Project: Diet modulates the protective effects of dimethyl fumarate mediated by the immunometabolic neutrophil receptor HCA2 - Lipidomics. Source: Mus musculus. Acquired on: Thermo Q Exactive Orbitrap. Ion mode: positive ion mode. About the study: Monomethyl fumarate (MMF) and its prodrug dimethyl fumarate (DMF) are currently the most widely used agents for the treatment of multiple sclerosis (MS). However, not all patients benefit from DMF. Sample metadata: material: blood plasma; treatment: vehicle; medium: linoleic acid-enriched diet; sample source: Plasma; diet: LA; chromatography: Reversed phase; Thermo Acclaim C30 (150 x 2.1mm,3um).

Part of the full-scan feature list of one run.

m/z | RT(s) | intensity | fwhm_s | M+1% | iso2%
738.541 | 475 | 2.1e6 | 13 | 47 | -
740.522 | 475 | 1.5e6 | 35 | - | -
715.576 | 475 | 1.4e6 | 16 | 47 | -
1194.323 | 475 | 1.1e6 | 25 | - | -
790.572 | 475 | 7.3e5 | 16 | - | -
256.299 | 475 | 3.4e5 | 19 | - | -
902.574 | 477 | 7.9e6 | 16 | 52 | 16
586.437 | 477 | 5.9e6 | 10 | 34 | -
1560.094 | 477 | 5.3e6 | 16 | 97 | -
1195.330 | 477 | 4.2e6 | 19 | 120 | -
1610.108 | 477 | 2.9e6 | 13 | 103 | -
885.547 | 477 | 2.7e6 | 16 | 66 | -
850.592 | 477 | 1.6e6 | 16 | - | -
1182.324 | 477 | 1.5e6 | 13 | 140 | -
1711.070 | 477 | 1.5e6 | 13 | 90 | 55
1065.703 | 477 | 1.4e6 | 13 | - | -
1654.096 | 477 | 1.4e6 | 10 | 64 | -
828.607 | 477 | 1.3e6 | 16 | - | -
714.505 | 477 | 1.3e6 | 29 | 40 | -
1550.115 | 477 | 1.3e6 | 10 | - | -
1573.101 | 477 | 1.3e6 | 19 | 84 | 67
889.629 | 477 | 1.2e6 | 12 | 53 | -
841.618 | 477 | 9.7e5 | 19 | - | -
573.487 | 477 | 9.2e5 | 16 | - | -
1207.836 | 477 | 8.4e5 | 13 | - | -
792.043 | 477 | 5.8e5 | 23 | - | -
1673.055 | 477 | 5.5e5 | 16 | 104 | -
773.550 | 477 | 5.0e5 | 26 | - | -
1676.072 | 477 | 4.2e5 | 19 | - | -
625.518 | 481 | 1.7e7 | 16 | 42 | 10
664.527 | 481 | 1.1e7 | 16 | 35 | 9
878.566 | 481 | 9.1e6 | 28 | 54 | -
872.537 | 481 | 8.4e6 | 26 | 54 | 17
820.524 | 481 | 4.7e6 | 16 | 44 | -
1288.963 | 481 | 4.3e6 | 13 | - | -
911.615 | 481 | 3.5e6 | 12 | 52 | -
1617.088 | 481 | 2.6e6 | 19 | 85 | 49
907.530 | 481 | 2.6e6 | 16 | 55 | -
914.640 | 481 | 2.1e6 | 29 | 97 | -
745.481 | 481 | 1.4e6 | 16 | - | -
889.526 | 481 | 1.3e6 | 19 | 35 | -
782.686 | 481 | 9.1e5 | 16 | - | -
940.523 | 481 | 9.0e5 | 23 | 72 | -
811.601 | 481 | 8.8e5 | 10 | - | -
929.509 | 481 | 7.9e5 | 16 | - | -
1695.059 | 481 | 4.4e5 | 22 | - | -
1716.037 | 481 | 4.1e5 | 13 | - | -
852.559 | 484 | 9.6e6 | 13 | 53 | -
857.519 | 484 | 5.0e6 | 19 | 51 | -
835.532 | 484 | 3.7e6 | 16 | - | -
790.535 | 484 | 3.4e6 | 16 | 51 | -
718.582 | 484 | 2.6e6 | 12 | - | -
708.538 | 484 | 2.1e6 | 9 | - | -
538.519 | 484 | 2.1e6 | 9 | - | -
879.497 | 484 | 1.9e6 | 12 | 47 | -
556.530 | 484 | 1.8e6 | 12 | - | -
686.510 | 484 | 1.7e6 | 16 | - | -
764.522 | 484 | 1.6e6 | 13 | - | -
862.509 | 484 | 6.4e5 | 16 | - | -
837.536 | 484 | 5.3e5 | 16 | - | -
761.568 | 484 | 3.6e5 | 16 | - | -
788.582 | 484 | 3.4e5 | 22 | - | -
583.433 | 487 | 4.8e6 | 9 | - | -
690.541 | 487 | 2.4e6 | 19 | 43 | -
892.626 | 487 | 1.6e6 | 26 | 109 | -
1670.059 | 487 | 3.3e5 | 13 | - | -
794.568 | 491 | 1.1e7 | 22 | 48 | 15
623.503 | 491 | 8.4e6 | 16 | 46 | -
882.599 | 491 | 1.6e6 | 13 | - | -
822.526 | 491 | 1.6e6 | 23 | 42 | -
817.556 | 491 | 1.2e6 | 38 | - | -
884.536 | 491 | 7.2e5 | 13 | - | -
829.679 | 491 | 6.4e5 | 16 | 65 | -
1592.075 | 491 | 4.7e5 | 16 | - | -
740.560 | 494 | 1.4e7 | 19 | 43 | 11
766.535 | 494 | 1.3e7 | 13 | 47 | -
846.522 | 494 | 8.3e6 | 13 | 47 | -
839.554 | 494 | 4.1e6 | 13 | 45 | -
794.511 | 494 | 2.5e6 | 13 | - | -
760.564 | 494 | 1.6e6 | 26 | - | -
870.614 | 494 | 1.5e6 | 13 | 81 | -
714.543 | 494 | 1.3e6 | 13 | - | -
922.552 | 494 | 1.1e6 | 34 | - | -
1602.064 | 494 | 9.7e5 | 10 | - | -
719.461 | 494 | 7.9e5 | 10 | 47 | -
800.580 | 497 | 5.0e6 | 32 | 50 | -
827.595 | 497 | 3.1e6 | 35 | - | -
1500.100 | 497 | 1.9e6 | 9 | - | -
649.517 | 497 | 1.1e6 | 13 | - | -
757.485 | 497 | 1.1e6 | 13 | - | -
1524.096 | 497 | 9.7e5 | 9 | - | -
1170.320 | 497 | 7.7e5 | 19 | - | -
1610.106 | 500 | 6.4e6 | 18 | 114 | -
1550.112 | 500 | 5.5e6 | 18 | 88 | 59
896.535 | 500 | 4.7e6 | 18 | 60 | -
766.573 | 500 | 4.4e6 | 18 | 59 | -
1574.112 | 500 | 2.9e6 | 18 | 58 | -
1598.114 | 500 | 2.0e6 | 22 | - | -
793.543 | 500 | 1.9e6 | 18 | - | -
850.594 | 500 | 1.6e6 | 18 | - | -
1652.089 | 500 | 1.2e6 | 18 | 132 | -
741.529 | 500 | 1.0e6 | 28 | - | -
1588.128 | 504 | 1.5e7 | 18 | 100 | 53
1584.103 | 504 | 1.0e7 | 14 | 93 | -
1459.120 | 504 | 8.1e6 | 11 | - | -
1935.397 | 504 | 5.9e6 | 11 | - | -
1485.136 | 504 | 5.0e6 | 15 | - | -
1986.391 | 504 | 4.6e6 | 14 | 102 | -
2337.679 | 504 | 4.3e6 | 11 | - | -
1577.133 | 504 | 4.2e6 | 14 | - | -
1461.126 | 504 | 4.2e6 | 11 | - | -
1572.625 | 504 | 3.5e6 | 11 | 116 | -
1469.122 | 504 | 3.0e6 | 26 | - | -
1582.613 | 504 | 2.6e6 | 15 | - | -
845.522 | 504 | 1.8e6 | 18 | - | -
1535.153 | 507 | 1.4e7 | 15 | - | -
806.648 | 507 | 1.3e7 | 15 | - | -
1428.121 | 507 | 8.5e6 | 15 | 83 | 41
806.468 | 507 | 6.4e6 | 15 | - | -
685.563 | 507 | 6.2e6 | 15 | - | -
716.556 | 507 | 5.1e6 | 15 | - | -
1482.106 | 507 | 3.2e6 | 18 | 57 | -
1584.617 | 507 | 2.4e6 | 15 | - | -
1533.611 | 507 | 1.9e6 | 15 | - | -
1582.136 | 507 | 1.9e6 | 18 | - | -
666.482 | 507 | 1.2e6 | 15 | - | -
1988.897 | 507 | 1.1e6 | 18 | - | -
854.565 | 511 | 1.7e7 | 18 | 57 | -
1534.076 | 511 | 1.2e7 | 22 | - | -
601.518 | 511 | 9.6e6 | 15 | 42 | -
1660.126 | 511 | 6.3e6 | 15 | 97 | 64
1665.162 | 511 | 5.7e6 | 15 | - | -
1557.133 | 511 | 4.1e6 | 15 | 86 | 52
1508.123 | 511 | 2.4e6 | 19 | - | -
903.574 | 511 | 1.7e6 | 18 | - | -
1949.891 | 511 | 1.5e6 | 26 | - | -
1899.877 | 511 | 8.6e5 | 18 | - | -
1412.063 | 515 | 1.6e7 | 14 | 96 | 37
760.627 | 515 | 1.5e7 | 14 | - | -
1560.093 | 515 | 9.6e6 | 14 | 96 | -
816.554 | 515 | 4.2e6 | 22 | - | -
1501.098 | 515 | 1.8e6 | 35 | - | -
737.639 | 519 | 1.0e7 | 14 | - | -
1435.123 | 519 | 9.3e6 | 14 | - | -
625.517 | 519 | 8.3e6 | 22 | 38 | -
1462.072 | 519 | 7.3e6 | 14 | 59 | -
792.587 | 519 | 6.7e6 | 10 | - | -
858.599 | 522 | 7.4e6 | 26 | 65 | 22
826.595 | 522 | 5.4e6 | 18 | - | -
841.567 | 522 | 2.8e6 | 14 | - | -
1524.594 | 522 | 1.5e6 | 14 | - | -
1536.093 | 526 | 1.5e7 | 14 | 113 | -
1550.614 | 526 | 6.4e6 | 22 | - | -
2293.651 | 526 | 5.9e6 | 22 | - | -
1497.070 | 526 | 5.8e6 | 14 | - | -
2317.657 | 526 | 4.1e6 | 22 | - | -
2270.658 | 526 | 3.1e6 | 14 | - | -
1170.824 | 526 | 3.0e6 | 18 | - | -
1951.883 | 526 | 2.9e6 | 18 | - | -
1606.098 | 526 | 1.7e6 | 26 | 94 | -
1195.330 | 526 | 1.3e6 | 44 | - | -
1586.110 | 530 | 1.6e7 | 15 | 106 | -
1548.091 | 530 | 8.7e6 | 18 | 22 | -
623.503 | 530 | 6.8e6 | 15 | - | -
2347.184 | 530 | 4.8e6 | 15 | 256 | -
1586.608 | 530 | 2.4e6 | 22 | 133 | -
1589.128 | 533 | 1.2e7 | 15 | - | -
1526.124 | 533 | 9.2e6 | 15 | - | -
575.502 | 533 | 7.0e6 | 22 | - | -
1576.124 | 533 | 6.5e6 | 22 | - | -
1942.395 | 533 | 2.8e6 | 37 | - | -
1563.115 | 537 | 1.3e7 | 26 | - | -
820.580 | 537 | 9.2e6 | 14 | 53 | -
1523.092 | 537 | 2.2e6 | 29 | - | -
2285.684 | 541 | 1.1e7 | 15 | - | -
2298.688 | 544 | 1.4e7 | 15 | 79 | 65
601.517 | 544 | 7.1e6 | 26 | 37 | -
1620.109 | 544 | 4.9e6 | 19 | - | -
1905.895 | 544 | 4.5e6 | 22 | 207 | -
878.574 | 544 | 2.7e6 | 19 | - | -
1517.336 | 548 | 1.6e7 | 15 | - | -
1528.123 | 548 | 1.4e7 | 22 | 51 | -
705.588 | 548 | 1.3e7 | 30 | 38 | -
2296.168 | 548 | 1.2e7 | 15 | 235 | -
2295.670 | 548 | 1.1e7 | 15 | - | -
1538.609 | 548 | 1.1e7 | 15 | 69 | 93
379.278 | 548 | 6.9e6 | 15 | - | -
1923.376 | 548 | 5.8e6 | 12 | - | -
1922.884 | 548 | 5.5e6 | 15 | - | -
1916.893 | 548 | 5.4e6 | 15 | 165 | -
2688.463 | 548 | 3.6e6 | 22 | - | -
2322.186 | 552 | 1.7e7 | 15 | 168 | -
1556.094 | 552 | 1.7e7 | 15 | 159 | -
2336.200 | 552 | 1.5e7 | 12 | - | -
1172.842 | 552 | 1.5e7 | 26 | 41 | 26
1569.606 | 552 | 1.5e7 | 12 | - | -
2321.689 | 552 | 1.5e7 | 19 | 194 | -
1943.409 | 552 | 1.3e7 | 22 | 121 | -
790.571 | 552 | 9.9e6 | 15 | 70 | -
2324.689 | 552 | 8.9e6 | 15 | - | -
1159.332 | 552 | 7.3e6 | 12 | 153 | -
2308.683 | 552 | 7.0e6 | 30 | 184 | -
1929.901 | 552 | 6.6e6 | 19 | 324 | -
1940.899 | 552 | 6.5e6 | 18 | - | -
2334.692 | 552 | 4.5e6 | 30 | - | -
1948.899 | 552 | 3.8e6 | 15 | - | -
1568.605 | 552 | 3.7e6 | 26 | - | -
1935.889 | 552 | 3.4e6 | 15 | - | -
826.597 | 552 | 3.3e6 | 19 | 56 | -
1559.108 | 552 | 3.2e6 | 38 | - | -
1474.078 | 552 | 3.0e6 | 29 | - | -
1564.629 | 556 | 1.8e7 | 11 | 224 | -
2348.702 | 556 | 1.1e7 | 22 | 82 | 37
1185.345 | 556 | 8.6e6 | 15 | 151 | -
1957.417 | 556 | 8.6e6 | 11 | 69 | -
2326.696 | 556 | 7.1e6 | 26 | 62 | 25
1955.918 | 556 | 7.0e6 | 11 | 138 | -
1957.914 | 556 | 6.7e6 | 19 | - | -
1577.143 | 556 | 6.4e6 | 15 | 177 | -
796.522 | 556 | 4.4e6 | 23 | - | -
1968.914 | 556 | 4.3e6 | 11 | 149 | -
2350.190 | 556 | 3.9e6 | 11 | - | -
1161.847 | 556 | 3.9e6 | 19 | - | -
1946.900 | 556 | 3.8e6 | 11 | - | -
822.538 | 556 | 3.2e6 | 15 | - | -
1542.599 | 556 | 2.6e6 | 15 | - | -
1162.352 | 556 | 2.2e6 | 19 | - | -
1621.123 | 559 | 1.7e7 | 15 | 81 | 44
1590.142 | 559 | 1.7e7 | 25 | 113 | -
625.518 | 559 | 1.5e7 | 18 | 40 | -
1550.113 | 559 | 1.2e7 | 11 | 125 | -
1567.645 | 559 | 3.6e6 | 15 | - | -
1547.080 | 559 | 2.9e6 | 15 | - | -
1199.361 | 559 | 2.2e6 | 14 | 96 | -
837.549 | 563 | 9.2e6 | 14 | - | -
717.592 | 563 | 8.0e6 | 11 | 40 | -
846.597 | 563 | 4.1e6 | 14 | - | -
690.542 | 567 | 9.2e6 | 14 | - | -
842.627 | 567 | 6.8e6 | 14 | 67 | -
1588.128 | 567 | 4.3e6 | 14 | - | -
1560.180 | 570 | 1.3e7 | 18 | - | -
603.534 | 570 | 1.0e7 | 14 | 45 | -
1614.143 | 570 | 8.3e6 | 14 | 95 | -
1583.172 | 570 | 8.2e6 | 10 | 79 | 48
1505.214 | 570 | 6.1e6 | 14 | - | -
1549.185 | 570 | 2.8e6 | 18 | - | -
1638.144 | 570 | 2.0e6 | 28 | - | -
1493.129 | 570 | 1.4e6 | 18 | - | -
1536.183 | 573 | 1.4e7 | 14 | - | -
1499.175 | 573 | 1.1e7 | 15 | 80 | -
1501.099 | 573 | 7.1e6 | 14 | 58 | -
1646.122 | 573 | 4.8e6 | 18 | 79 | -
809.525 | 573 | 4.5e6 | 14 | - | -
1601.174 | 573 | 3.6e6 | 18 | 118 | -
751.600 | 573 | 3.3e6 | 14 | - | -
1603.075 | 573 | 2.7e6 | 22 | 144 | -
784.661 | 577 | 1.8e7 | 40 | - | -
1774.119 | 577 | 1.7e7 | 12 | 110 | 67
1554.146 | 577 | 1.6e7 | 15 | 87 | 102
1791.145 | 577 | 1.5e7 | 12 | 105 | -
1587.206 | 577 | 1.1e7 | 15 | 100 | -
1576.165 | 577 | 7.0e6 | 18 | 94 | -
1633.124 | 577 | 4.5e6 | 21 | 102 | 38
1574.147 | 577 | 4.2e6 | 18 | 102 | -
1504.129 | 577 | 3.9e6 | 22 | 65 | -
716.557 | 577 | 3.2e6 | 28 | 40 | -
1794.153 | 577 | 3.2e6 | 12 | - | -
785.684 | 577 | 2.6e6 | 25 | - | -
802.593 | 577 | 2.5e6 | 29 | 57 | -
1717.120 | 577 | 2.1e6 | 22 | 117 | -
785.706 | 577 | 1.7e6 | 28 | - | -
1663.152 | 577 | 1.6e6 | 15 | 66 | -
748.527 | 581 | 1.7e7 | 11 | 53 | -
742.538 | 581 | 1.7e7 | 15 | 45 | 13
909.545 | 581 | 1.0e7 | 15 | 62 | -
1550.152 | 581 | 9.8e6 | 11 | 101 | 70
601.519 | 581 | 7.0e6 | 18 | 44 | -
1721.153 | 581 | 5.2e6 | 15 | 102 | -
1693.122 | 581 | 4.7e6 | 22 | 105 | -
810.677 | 581 | 4.4e6 | 25 | - | -
1797.103 | 581 | 2.2e6 | 15 | - | -
1654.128 | 581 | 1.2e6 | 24 | - | -
1656.134 | 581 | 8.2e5 | 15 | - | -
1580.163 | 585 | 9.9e6 | 25 | 87 | 72
810.519 | 585 | 4.9e6 | 22 | - | -
1476.135 | 585 | 2.4e6 | 15 | - | -
1720.141 | 585 | 1.9e6 | 11 | - | -
1503.154 | 585 | 1.9e6 | 14 | - | -
1592.652 | 585 | 1.5e6 | 18 | - | -
931.526 | 585 | 1.2e6 | 14 | - | -
1604.654 | 585 | 1.1e6 | 18 | 293 | -
743.608 | 585 | 1.1e6 | 14 | - | -
1744.141 | 585 | 8.1e5 | 14 | - | -
856.582 | 588 | 9.8e6 | 31 | - | -
1606.178 | 588 | 6.0e6 | 18 | 63 | -
1604.166 | 588 | 4.0e6 | 25 | 83 | -
774.544 | 588 | 3.3e6 | 14 | 45 | -
1564.121 | 588 | 2.7e6 | 10 | 96 | -
1659.139 | 588 | 1.8e6 | 17 | - | -
1616.659 | 588 | 1.6e6 | 22 | - | -
828.611 | 588 | 1.3e6 | 27 | - | -
1716.109 | 588 | 1.2e6 | 18 | - | -
1210.863 | 588 | 9.8e5 | 23 | 217 | -
704.577 | 588 | 6.5e5 | 20 | - | -
822.600 | 592 | 1.4e7 | 19 | 47 | 15
880.591 | 592 | 1.4e7 | 16 | 52 | 17
1648.138 | 592 | 4.3e6 | 28 | 51 | 27
807.635 | 592 | 3.8e6 | 20 | - | -
788.557 | 592 | 1.7e6 | 23 | - | -
829.613 | 592 | 1.1e6 | 20 | - | -
780.552 | 595 | 1.6e7 | 23 | 45 | -
804.611 | 595 | 1.2e7 | 13 | 49 | -
818.566 | 595 | 9.7e6 | 16 | 54 | -
885.546 | 595 | 4.8e6 | 13 | 62 | -
863.563 | 595 | 4.7e6 | 19 | 56 | -
900.570 | 595 | 2.7e6 | 26 | 46 | -
826.594 | 595 | 2.4e6 | 23 | 53 | -
714.541 | 595 | 2.1e6 | 16 | 42 | -
844.583 | 595 | 1.9e6 | 16 | - | -
812.543 | 595 | 1.8e6 | 12 | - | -
814.571 | 595 | 1.1e6 | 12 | - | -
843.583 | 595 | 7.5e5 | 12 | - | -
891.543 | 595 | 5.1e5 | 12 | - | -
723.511 | 598 | 1.3e7 | 12 | 42 | -
711.566 | 598 | 1.3e7 | 12 | 39 | -
1469.014 | 598 | 7.7e6 | 16 | 99 | 67
570.547 | 598 | 7.7e6 | 12 | 37 | -
535.433 | 598 | 6.6e6 | 12 | 39 | -
1447.032 | 598 | 6.0e6 | 16 | 93 | 47
1495.028 | 598 | 4.5e6 | 12 | 87 | -
1473.045 | 598 | 3.5e6 | 12 | 76 | -
1550.114 | 598 | 1.5e6 | 15 | 86 | -
708.511 | 601 | 1.6e7 | 16 | - | -
561.449 | 601 | 1.1e7 | 10 | - | -
625.519 | 601 | 6.0e6 | 16 | 41 | -
521.456 | 601 | 5.4e6 | 12 | - | -
651.535 | 601 | 4.4e6 | 13 | 43 | -
740.557 | 601 | 2.8e6 | 20 | 55 | -
804.554 | 601 | 2.6e6 | 20 | 52 | -
820.581 | 604 | 4.1e6 | 16 | - | -
615.534 | 604 | 2.0e6 | 12 | - | -
1436.036 | 604 | 1.8e6 | 13 | - | -
1345.025 | 604 | 1.8e6 | 19 | 80 | -
874.555 | 608 | 5.4e6 | 34 | 58 | -
1600.166 | 608 | 3.9e6 | 15 | 95 | -
1575.147 | 608 | 3.7e6 | 14 | - | -
1577.145 | 608 | 3.2e6 | 14 | - | -
1563.203 | 608 | 3.0e6 | 10 | - | -
724.528 | 611 | 1.6e7 | 11 | 54 | -
1582.181 | 611 | 1.2e7 | 15 | 80 | 52
784.510 | 611 | 1.2e7 | 17 | 55 | -
1591.651 | 611 | 5.4e6 | 13 | 250 | -
1199.359 | 611 | 5.1e6 | 15 | - | -
785.528 | 611 | 4.9e6 | 17 | - | -
1603.655 | 611 | 4.3e6 | 17 | 94 | 77
1211.865 | 611 | 4.2e6 | 17 | 58 | -
822.540 | 611 | 3.9e6 | 14 | 46 | -
1198.358 | 611 | 3.6e6 | 11 | - | -
1995.945 | 611 | 3.5e6 | 11 | - | -
1534.119 | 611 | 3.0e6 | 18 | 116 | -
2374.729 | 611 | 2.9e6 | 17 | - | -
1981.943 | 611 | 2.5e6 | 17 | 122 | -
810.538 | 611 | 2.4e6 | 17 | - | -
1588.182 | 611 | 2.4e6 | 17 | - | -
1658.135 | 611 | 1.9e6 | 34 | - | -
1616.658 | 615 | 5.1e6 | 13 | 77 | -
577.519 | 615 | 4.9e6 | 21 | 46 | -
1224.369 | 615 | 4.1e6 | 13 | - | -
2021.952 | 615 | 3.7e6 | 17 | 63 | -
1615.147 | 615 | 3.4e6 | 13 | 111 | -
2022.456 | 615 | 3.3e6 | 17 | - | -
2007.445 | 615 | 2.9e6 | 13 | 147 | -
1996.447 | 615 | 2.8e6 | 17 | - | -
814.608 | 615 | 2.6e6 | 17 | - | -
1224.867 | 615 | 2.5e6 | 13 | - | -
1983.438 | 615 | 1.9e6 | 17 | - | -
793.561 | 615 | 1.4e6 | 18 | - | -
1640.160 | 619 | 1.4e7 | 11 | 124 | 78
750.544 | 619 | 8.9e6 | 30 | 40 | -
1606.182 | 619 | 8.9e6 | 17 | 87 | 45
1518.144 | 621 | 1.7e7 | 14 | 89 | -
756.551 | 621 | 1.7e7 | 14 | - | -
572.488 | 621 | 9.0e6 | 11 | - | -
804.612 | 621 | 6.4e6 | 19 | - | -
820.619 | 621 | 4.6e6 | 21 | - | -
1528.167 | 621 | 3.3e6 | 21 | 89 | -
2400.733 | 621 | 2.7e6 | 17 | - | -
771.608 | 625 | 1.8e7 | 14 | - | -
792.588 | 625 | 1.2e7 | 14 | - | -
653.550 | 625 | 8.6e6 | 12 | - | -
906.606 | 625 | 7.1e6 | 14 | - | -
1504.165 | 625 | 6.3e6 | 22 | 95 | -
1974.450 | 625 | 1.8e6 | 21 | - | -
627.535 | 629 | 1.7e7 | 15 | 43 | -
1586.135 | 629 | 1.3e7 | 15 | 104 | 37
2302.223 | 629 | 8.4e6 | 14 | 218 | -
1649.155 | 629 | 6.6e6 | 15 | 83 | 51
760.370 | 629 | 4.6e6 | 14 | 197 | -
1454.870 | 629 | 3.0e6 | 14 | - | -
1162.357 | 629 | 2.3e6 | 18 | - | -
